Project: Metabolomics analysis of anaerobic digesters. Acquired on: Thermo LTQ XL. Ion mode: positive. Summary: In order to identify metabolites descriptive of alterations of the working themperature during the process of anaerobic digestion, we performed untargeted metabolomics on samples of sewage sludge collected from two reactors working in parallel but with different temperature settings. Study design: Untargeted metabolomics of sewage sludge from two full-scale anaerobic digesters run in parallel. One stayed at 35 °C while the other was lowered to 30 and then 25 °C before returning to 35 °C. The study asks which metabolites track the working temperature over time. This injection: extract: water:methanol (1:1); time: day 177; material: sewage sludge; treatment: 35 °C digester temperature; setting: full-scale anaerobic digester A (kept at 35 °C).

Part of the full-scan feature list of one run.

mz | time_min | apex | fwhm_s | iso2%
200.042 | 17.48 | 1.3e4 | 42 | -
193.143 | 17.48 | 1.1e4 | 22 | -
109.076 | 17.48 | 1.1e4 | 17 | -
123.089 | 17.48 | 1.1e4 | 25 | -
98.975 | 17.50 | 1.9e4 | 10 | -
87.091 | 17.50 | 1.8e4 | 14 | -
406.202 | 17.50 | 7.9e3 | 21 | -
178.125 | 17.51 | 2.4e4 | 73 | -
112.895 | 17.51 | 1.8e4 | 10 | -
503.376 | 17.51 | 8.8e3 | 19 | -
306.263 | 17.51 | 8.0e3 | 5 | -
496.956 | 17.51 | 7.5e3 | 5 | -
165.109 | 17.53 | 1.8e5 | 6 | -
96.921 | 17.53 | 1.5e4 | 10 | -
207.159 | 17.53 | 9.6e3 | 21 | -
172.152 | 17.53 | 8.3e3 | 10 | -
464.305 | 17.54 | 9.7e3 | 4 | -
420.279 | 17.54 | 8.0e3 | 7 | -
60.045 | 17.56 | 1.2e4 | 11 | -
158.985 | 17.56 | 1.2e4 | 20 | -
204.141 | 17.56 | 1.2e4 | 34 | -
158.985 | 17.57 | 1.5e4 | 21 | -
81.987 | 17.59 | 4.6e4 | 14 | -
158.996 | 17.60 | 1.9e5 | 15 | -
165.965 | 17.60 | 1.8e4 | 22 | -
167.963 | 17.60 | 1.4e4 | 6 | -
164.106 | 17.62 | 6.3e4 | 12 | -
98.975 | 17.62 | 2.0e4 | 10 | -
114.091 | 17.62 | 1.9e4 | 18 | -
524.306 | 17.62 | 1.3e4 | 14 | -
164.140 | 17.62 | 1.3e4 | 37 | -
164.099 | 17.62 | 1.0e4 | 10 | -
256.948 | 17.62 | 1.0e4 | 16 | -
288.117 | 17.62 | 9.0e3 | 13 | -
114.892 | 17.62 | 8.3e3 | 16 | -
139.987 | 17.62 | 7.9e3 | 13 | -
105.042 | 17.63 | 1.4e4 | 9 | -
325.071 | 17.63 | 1.2e4 | 14 | -
124.086 | 17.63 | 1.1e4 | 41 | -
223.005 | 17.63 | 8.9e3 | 21 | -
240.015 | 17.63 | 8.0e3 | 15 | -
146.099 | 17.65 | 9.1e3 | 13 | -
104.992 | 17.66 | 1.9e4 | 11 | -
117.113 | 17.66 | 1.5e4 | 23 | -
199.180 | 17.66 | 1.2e4 | 39 | -
459.351 | 17.66 | 9.0e3 | 6 | -
286.107 | 17.68 | 1.6e4 | 10 | -
181.028 | 17.69 | 3.9e5 | 40 | -
83.060 | 17.69 | 8.4e3 | 26 | -
165.109 | 17.71 | 1.9e5 | 10 | -
155.154 | 17.71 | 1.2e4 | 51 | -
356.472 | 17.71 | 1.1e4 | 11 | -
164.114 | 17.72 | 4.1e4 | 6 | -
112.895 | 17.72 | 2.3e4 | 38 | -
164.099 | 17.72 | 1.2e4 | 7 | -
200.029 | 17.72 | 1.2e4 | 5 | -
420.279 | 17.72 | 1.0e4 | 7 | -
139.991 | 17.72 | 8.2e3 | 24 | -
326.068 | 17.74 | 1.4e4 | 13 | -
164.079 | 17.74 | 1.2e4 | 33 | -
200.014 | 17.74 | 9.7e3 | 6 | -
150.094 | 17.75 | 1.6e4 | 16 | -
242.087 | 17.75 | 1.3e4 | 22 | -
243.287 | 17.75 | 1.1e4 | 54 | -
480.279 | 17.75 | 9.5e3 | 19 | -
163.132 | 17.75 | 8.3e3 | 30 | -
302.305 | 17.77 | 8.7e3 | 24 | -
118.086 | 17.80 | 2.1e4 | 26 | -
202.018 | 17.81 | 1.2e4 | 30 | -
151.096 | 17.81 | 1.0e4 | 13 | -
328.320 | 17.81 | 1.0e4 | 11 | -
165.109 | 17.86 | 1.9e5 | 7 | -
256.939 | 17.86 | 1.1e4 | 52 | -
153.089 | 17.86 | 1.1e4 | 55 | -
193.143 | 17.86 | 1.0e4 | 16 | -
411.321 | 17.86 | 1.0e4 | 14 | -
194.719 | 17.86 | 8.6e3 | 21 | -
109.076 | 17.86 | 8.3e3 | 13 | -
370.295 | 17.87 | 1.5e4 | 42 | -
177.007 | 17.87 | 7.5e3 | 11 | -
241.528 | 17.89 | 1.1e4 | 22 | -
198.950 | 17.89 | 1.1e4 | 35 | -
262.981 | 17.89 | 9.4e3 | 9 | -
65.019 | 17.89 | 8.4e3 | 17 | -
146.094 | 17.90 | 2.0e4 | 13 | -
288.117 | 17.90 | 1.2e4 | 13 | -
98.975 | 17.93 | 1.7e4 | 8 | -
114.892 | 17.95 | 1.0e4 | 10 | -
287.116 | 17.96 | 9.5e4 | 34 | -
384.081 | 17.96 | 2.1e4 | 69 | -
200.018 | 17.96 | 2.1e4 | 7 | -
112.896 | 17.96 | 1.9e4 | 4 | -
286.108 | 17.96 | 1.8e4 | 7 | -
61.047 | 17.96 | 1.7e4 | 31 | -
286.106 | 17.96 | 1.5e4 | 7 | -
464.306 | 17.96 | 1.0e4 | 18 | -
98.975 | 17.98 | 1.6e4 | 21 | -
64.016 | 17.98 | 9.3e3 | 5 | -
372.347 | 17.98 | 7.7e3 | 5 | -
200.018 | 17.99 | 1.6e4 | 13 | -
286.122 | 17.99 | 1.2e4 | 5 | -
165.109 | 18.01 | 2.0e5 | 11 | -
120.966 | 18.01 | 5.3e4 | 26 | -
98.974 | 18.01 | 8.6e3 | 13 | -
503.376 | 18.02 | 9.3e3 | 13 | -
420.279 | 18.02 | 7.4e3 | 10 | -
87.091 | 18.04 | 1.3e4 | 21 | -
109.076 | 18.05 | 1.0e4 | 6 | -
77.071 | 18.07 | 2.0e4 | 17 | -
435.250 | 18.07 | 1.7e4 | 17 | -
298.994 | 18.07 | 9.7e3 | 10 | -
325.072 | 18.08 | 1.7e4 | 32 | -
288.118 | 18.08 | 1.2e4 | 10 | -
223.005 | 18.08 | 8.2e3 | 13 | -
459.351 | 18.10 | 9.2e3 | 15 | -
139.990 | 18.11 | 8.2e3 | 21 | -
199.001 | 18.11 | 8.1e3 | 21 | -
256.952 | 18.11 | 8.1e3 | 5 | -
164.115 | 18.13 | 2.8e4 | 14 | -
158.985 | 18.13 | 1.1e4 | 23 | -
114.893 | 18.13 | 1.1e4 | 10 | -
83.060 | 18.13 | 1.1e4 | 50 | -
200.030 | 18.13 | 1.0e4 | 13 | -
286.118 | 18.14 | 2.5e4 | 8 | -
165.115 | 18.14 | 1.1e4 | 81 | -
307.488 | 18.14 | 8.8e3 | 8 | -
164.124 | 18.14 | 8.3e3 | 12 | -
104.992 | 18.16 | 1.8e4 | 13 | -
286.106 | 18.17 | 1.5e4 | 17 | -
191.022 | 18.17 | 1.1e4 | 6 | -
79.990 | 18.19 | 8.5e3 | 9 | -
194.718 | 18.19 | 8.2e3 | 29 | -
177.006 | 18.20 | 8.2e3 | 9 | -
146.093 | 18.22 | 2.5e4 | 7 | -
124.094 | 18.22 | 2.3e4 | 30 | -
200.019 | 18.22 | 1.8e4 | 12 | -
151.096 | 18.22 | 1.1e4 | 20 | -
104.992 | 18.25 | 1.6e4 | 5 | -
420.279 | 18.25 | 8.0e3 | 12 | -
208.990 | 18.25 | 7.9e3 | 19 | -
165.109 | 18.26 | 2.1e5 | 6 | -
286.107 | 18.26 | 1.5e4 | 23 | -
168.122 | 18.26 | 8.9e3 | 17 | -
164.096 | 18.26 | 8.4e3 | 8 | -
64.015 | 18.27 | 3.7e5 | 5 | -
77.071 | 18.32 | 1.9e4 | 17 | -
435.252 | 18.32 | 1.6e4 | 8 | -
325.072 | 18.32 | 1.5e4 | 7 | -
377.006 | 18.33 | 1.0e4 | 25 | -
202.027 | 18.33 | 9.7e3 | 64 | -
459.350 | 18.33 | 7.5e3 | 4 | -
164.100 | 18.35 | 1.2e4 | 10 | -
164.114 | 18.36 | 4.7e4 | 5 | -
268.097 | 18.36 | 2.7e4 | 10 | -
326.064 | 18.36 | 1.0e4 | 12 | -
286.122 | 18.36 | 9.2e3 | 6 | -
165.109 | 18.38 | 2.1e5 | 11 | -
105.042 | 18.38 | 1.6e4 | 14 | -
217.049 | 18.38 | 1.5e4 | 44 | -
167.963 | 18.38 | 1.0e4 | 15 | -
158.984 | 18.39 | 1.4e4 | 9 | -
87.091 | 18.39 | 1.3e4 | 55 | -
200.027 | 18.41 | 1.8e4 | 36 | -
198.950 | 18.41 | 9.4e3 | 12 | -
411.321 | 18.41 | 8.4e3 | 13 | -
140.001 | 18.42 | 3.5e5 | 4 | -
480.279 | 18.42 | 1.0e4 | 8 | -
104.107 | 18.42 | 7.5e3 | 5 | -
158.986 | 18.44 | 1.6e4 | 11 | -
164.079 | 18.44 | 1.3e4 | 25 | -
98.975 | 18.44 | 1.2e4 | 5 | -
60.057 | 18.44 | 1.1e4 | 31 | -
168.122 | 18.44 | 1.0e4 | 9 | -
197.955 | 18.44 | 7.5e3 | 6 | -
398.002 | 18.44 | 7.4e3 | 16 | -
261.130 | 18.48 | 7.9e3 | 10 | -
98.975 | 18.50 | 2.1e4 | 5 | -
358.368 | 18.50 | 1.2e4 | 16 | -
120.966 | 18.51 | 4.7e4 | 83 | -
325.072 | 18.51 | 1.7e4 | 19 | -
200.042 | 18.51 | 8.7e3 | 8 | -
165.109 | 18.54 | 2.0e5 | 6 | -
164.103 | 18.54 | 3.2e4 | 9 | -
200.027 | 18.54 | 1.9e4 | 13 | -
146.094 | 18.54 | 1.3e4 | 10 | -
114.892 | 18.54 | 1.2e4 | 5 | -
194.717 | 18.54 | 8.1e3 | 8 | -
256.939 | 18.54 | 7.9e3 | 11 | -
136.940 | 18.56 | 8.7e4 | 111 | -
207.159 | 18.57 | 9.7e3 | 43 | -
164.114 | 18.59 | 3.9e4 | 7 | -
118.086 | 18.59 | 2.1e4 | 4 | -
302.305 | 18.59 | 1.1e4 | 25 | -
112.896 | 18.60 | 1.7e4 | 9 | -
218.974 | 18.60 | 9.3e3 | 13 | -
406.202 | 18.60 | 8.7e3 | 7 | -
193.143 | 18.62 | 8.5e3 | 7 | -
218.033 | 18.63 | 1.1e5 | 62 | -
146.093 | 18.63 | 2.2e4 | 4 | -
81.044 | 18.63 | 1.1e4 | 31 | -
143.994 | 18.63 | 1.0e4 | 10 | -
267.172 | 18.63 | 9.7e3 | 13 | -
256.950 | 18.63 | 8.7e3 | 7 | -
356.472 | 18.63 | 7.9e3 | 6 | -
459.350 | 18.63 | 7.8e3 | 10 | -
150.094 | 18.65 | 1.0e4 | 32 | -
330.336 | 18.65 | 1.0e4 | 37 | -
243.287 | 18.66 | 1.0e4 | 30 | -
204.016 | 18.68 | 1.7e4 | 7 | -
242.087 | 18.69 | 1.3e4 | 35 | -
158.987 | 18.69 | 1.0e4 | 11 | -
287.116 | 18.71 | 1.1e5 | 39 | -
146.980 | 18.71 | 1.3e4 | 6 | -
158.984 | 18.71 | 1.2e4 | 23 | -
524.306 | 18.71 | 1.1e4 | 26 | -
140.001 | 18.72 | 3.2e5 | 4 | -
81.987 | 18.72 | 4.1e4 | 19 | -
325.072 | 18.72 | 1.4e4 | 9 | -
241.528 | 18.72 | 1.2e4 | 24 | -
124.087 | 18.72 | 8.8e3 | 11 | -
480.279 | 18.72 | 7.5e3 | 8 | -
274.274 | 18.74 | 1.6e4 | 43 | -
60.045 | 18.74 | 1.1e4 | 8 | -
165.109 | 18.75 | 2.1e5 | 11 | -
167.110 | 18.75 | 9.3e3 | 30 | -
199.001 | 18.75 | 8.2e3 | 45 | -
146.099 | 18.77 | 1.2e4 | 69 | -
207.159 | 18.77 | 1.0e4 | 8 | -
287.116 | 18.78 | 8.6e4 | 4 | -
164.106 | 18.78 | 5.2e4 | 6 | -
184.045 | 18.78 | 1.0e4 | 45 | -
158.996 | 18.80 | 2.1e5 | 33 | -
256.973 | 18.80 | 3.0e4 | 16 | -
268.097 | 18.80 | 2.3e4 | 8 | -
98.975 | 18.80 | 2.3e4 | 7 | -
77.071 | 18.80 | 2.0e4 | 42 | -
326.066 | 18.80 | 1.5e4 | 23 | -
105.042 | 18.80 | 1.3e4 | 7 | -
164.123 | 18.80 | 8.7e3 | 9 | -
153.090 | 18.80 | 8.1e3 | 8 | -
286.107 | 18.81 | 1.6e4 | 63 | -
306.263 | 18.81 | 1.4e4 | 4 | -
503.376 | 18.81 | 7.5e3 | 13 | -
140.001 | 18.83 | 3.5e5 | 14 | -
165.109 | 18.83 | 2.3e5 | 4 | -
114.091 | 18.83 | 1.2e4 | 6 | -
114.091 | 18.84 | 1.8e4 | 45 | -
464.306 | 18.84 | 8.3e3 | 18 | -
287.116 | 18.86 | 1.0e5 | 4 | -
131.162 | 18.86 | 9.4e3 | 5 | -
219.037 | 18.86 | 8.8e3 | 8 | -
164.114 | 18.87 | 3.2e4 | 7 | -
164.103 | 18.87 | 2.3e4 | 9 | -
480.279 | 18.87 | 9.3e3 | 12 | -
130.059 | 18.87 | 9.0e3 | 15 | -
155.154 | 18.89 | 1.2e4 | 30 | -
208.990 | 18.89 | 1.1e4 | 23 | -
411.321 | 18.89 | 8.5e3 | 15 | -
199.180 | 18.90 | 8.2e3 | 18 | -
193.143 | 18.92 | 9.0e3 | 21 | -
60.057 | 18.93 | 1.1e4 | 22 | -
378.321 | 18.93 | 8.9e3 | 12 | -
286.106 | 18.96 | 1.5e4 | 22 | -
267.172 | 18.96 | 1.1e4 | 12 | -
64.015 | 18.98 | 3.9e5 | 4 | -
59.059 | 18.98 | 3.2e4 | 12 | -
499.374 | 18.98 | 9.4e3 | 5 | -
163.132 | 18.98 | 7.7e3 | 10 | -
181.028 | 18.99 | 3.5e5 | 15 | -
150.094 | 18.99 | 1.7e4 | 11 | -
158.985 | 18.99 | 1.5e4 | 14 | -
194.715 | 18.99 | 7.8e3 | 60 | -
112.895 | 19.01 | 2.2e4 | 20 | -
524.305 | 19.01 | 8.3e3 | 30 | -
309.098 | 19.01 | 8.2e3 | 30 | -
220.020 | 19.02 | 9.0e3 | 23 | -
139.990 | 19.02 | 8.4e3 | 28 | -
256.946 | 19.02 | 7.5e3 | 8 | -
164.106 | 19.04 | 6.2e4 | 4 | -
80.993 | 19.04 | 1.0e4 | 52 | -
131.162 | 19.04 | 9.4e3 | 19 | -
164.079 | 19.05 | 1.4e4 | 24 | -
105.042 | 19.07 | 2.1e4 | 14 | -
114.091 | 19.07 | 1.8e4 | 24 | -
166.113 | 19.07 | 1.3e4 | 32 | -
480.280 | 19.07 | 9.8e3 | 15 | -
140.001 | 19.08 | 3.4e5 | 4 | -
165.109 | 19.08 | 2.2e5 | 15 | -
286.122 | 19.08 | 1.2e4 | 9 | -
96.921 | 19.08 | 1.1e4 | 5 | -
184.044 | 19.08 | 7.6e3 | 7 | -
268.103 | 19.10 | 1.4e4 | 65 | -
109.076 | 19.10 | 8.7e3 | 39 | -
167.963 | 19.11 | 8.3e3 | 31 | -
415.324 | 19.11 | 7.5e3 | 7 | -
164.114 | 19.14 | 3.6e4 | 4 | -
326.066 | 19.17 | 1.7e4 | 10 | -
117.113 | 19.17 | 1.0e4 | 16 | -
406.202 | 19.17 | 9.0e3 | 6 | -
164.106 | 19.19 | 5.2e4 | 6 | -
158.985 | 19.19 | 1.2e4 | 26 | -
243.287 | 19.19 | 1.1e4 | 19 | -
459.350 | 19.19 | 9.4e3 | 14 | -
165.109 | 19.22 | 2.3e5 | 16 | -
104.992 | 19.22 | 1.7e4 | 18 | -
237.979 | 19.22 | 1.2e4 | 31 | -
153.089 | 19.22 | 1.1e4 | 4 | -
140.001 | 19.23 | 3.3e5 | 21 | -
83.060 | 19.23 | 9.4e3 | 34 | -
199.180 | 19.23 | 8.0e3 | 10 | -
81.987 | 19.25 | 4.0e4 | 43 | -
326.067 | 19.25 | 1.4e4 | 17 | -
60.045 | 19.25 | 1.1e4 | 9 | -
87.091 | 19.25 | 9.9e3 | 22 | -
164.130 | 19.26 | 7.7e3 | 7 | -
325.072 | 19.28 | 2.3e4 | 9 | -
146.093 | 19.28 | 1.9e4 | 7 | -
435.252 | 19.28 | 1.4e4 | 22 | -
200.019 | 19.28 | 1.1e4 | 7 | -
105.042 | 19.29 | 1.7e4 | 10 | -
261.130 | 19.29 | 9.3e3 | 13 | -
193.143 | 19.29 | 8.2e3 | 31 | -
420.279 | 19.29 | 8.2e3 | 17 | -
172.152 | 19.29 | 7.9e3 | 17 | -
158.996 | 19.31 | 9.8e4 | 57 | -
98.975 | 19.31 | 1.6e4 | 15 | -
114.892 | 19.31 | 1.3e4 | 11 | -
611.354 | 19.31 | 1.2e4 | 42 | -
411.321 | 19.31 | 1.0e4 | 19 | -
118.086 | 19.33 | 2.2e4 | 10 | -
326.067 | 19.33 | 1.4e4 | 31 | -
96.921 | 19.33 | 1.2e4 | 31 | -
302.305 | 19.33 | 9.5e3 | 28 | -
166.116 | 19.37 | 7.5e3 | 5 | -
164.171 | 19.41 | 1.3e4 | 28 | -
96.921 | 19.41 | 1.3e4 | 11 | -
184.045 | 19.41 | 8.3e3 | 13 | -
118.086 | 19.43 | 2.8e4 | 24 | -
268.097 | 19.43 | 2.6e4 | 12 | -
124.086 | 19.43 | 1.3e4 | 40 | -
459.351 | 19.43 | 9.9e3 | 8 | -
165.109 | 19.44 | 2.3e5 | 9 | -
286.122 | 19.44 | 1.1e4 | 6 | -
81.044 | 19.44 | 7.4e3 | 21 | -
480.280 | 19.45 | 7.9e3 | 10 | -
241.049 | 19.47 | 1.8e4 | 13 | -
98.974 | 19.47 | 1.2e4 | 4 | -
200.018 | 19.48 | 1.3e4 | 15 | -
164.103 | 19.52 | 2.6e4 | 27 | -
105.042 | 19.52 | 9.9e3 | 17 | -
267.172 | 19.52 | 9.7e3 | 31 | -
414.953 | 19.53 | 1.2e4 | 15 | -
503.376 | 19.53 | 1.0e4 | 40 | -
64.015 | 19.57 | 3.8e5 | 8 | -
288.117 | 19.57 | 1.5e4 | 37 | -
98.975 | 19.57 | 1.3e4 | 17 | -
398.002 | 19.59 | 1.1e4 | 36 | -
153.089 | 19.59 | 9.2e3 | 16 | -
164.095 | 19.59 | 8.9e3 | 11 | -
164.095 | 19.62 | 8.1e3 | 14 | -
124.095 | 19.63 | 1.5e4 | 8 | -
112.896 | 19.65 | 1.6e4 | 11 | -
289.113 | 19.66 | 1.2e4 | 18 | -
83.060 | 19.66 | 7.9e3 | 29 | -
459.350 | 19.66 | 7.9e3 | 16 | -
165.109 | 19.68 | 2.4e5 | 10 | -
158.984 | 19.68 | 1.1e4 | 20 | -
524.305 | 19.68 | 7.4e3 | 8 | -
64.015 | 19.69 | 3.6e5 | 11 | -
181.028 | 19.69 | 3.2e5 | 80 | -
120.966 | 19.69 | 3.6e4 | 26 | -
164.079 | 19.69 | 1.4e4 | 36 | -
192.141 | 19.71 | 5.4e4 | 115 | -
325.072 | 19.71 | 1.6e4 | 27 | -
286.121 | 19.71 | 1.3e4 | 13 | -
77.071 | 19.72 | 1.3e4 | 22 | -
112.895 | 19.74 | 2.2e4 | 24 | -
200.019 | 19.74 | 1.2e4 | 16 | -
167.110 | 19.74 | 1.2e4 | 33 | -
414.953 | 19.74 | 1.0e4 | 6 | -
306.263 | 19.75 | 1.1e4 | 13 | -
60.045 | 19.75 | 8.9e3 | 7 | -
165.109 | 19.77 | 2.3e5 | 9 | -
81.044 | 19.77 | 7.9e3 | 7 | -
268.103 | 19.78 | 1.2e4 | 25 | -
524.305 | 19.81 | 1.0e4 | 10 | -
200.019 | 19.81 | 1.0e4 | 13 | -
202.027 | 19.83 | 9.1e3 | 16 | -
218.996 | 19.86 | 1.5e4 | 5 | -
325.072 | 19.86 | 1.5e4 | 16 | -
60.057 | 19.86 | 8.0e3 | 10 | -
139.991 | 19.86 | 7.9e3 | 22 | -
146.099 | 19.87 | 1.3e4 | 23 | -
80.993 | 19.87 | 9.3e3 | 41 | -
124.086 | 19.87 | 8.3e3 | 27 | -
611.354 | 19.89 | 9.3e3 | 25 | -
208.990 | 19.89 | 7.6e3 | 7 | -
286.119 | 19.90 | 2.9e4 | 8 | -
286.122 | 19.90 | 1.2e4 | 9 | -
158.985 | 19.90 | 1.2e4 | 36 | -
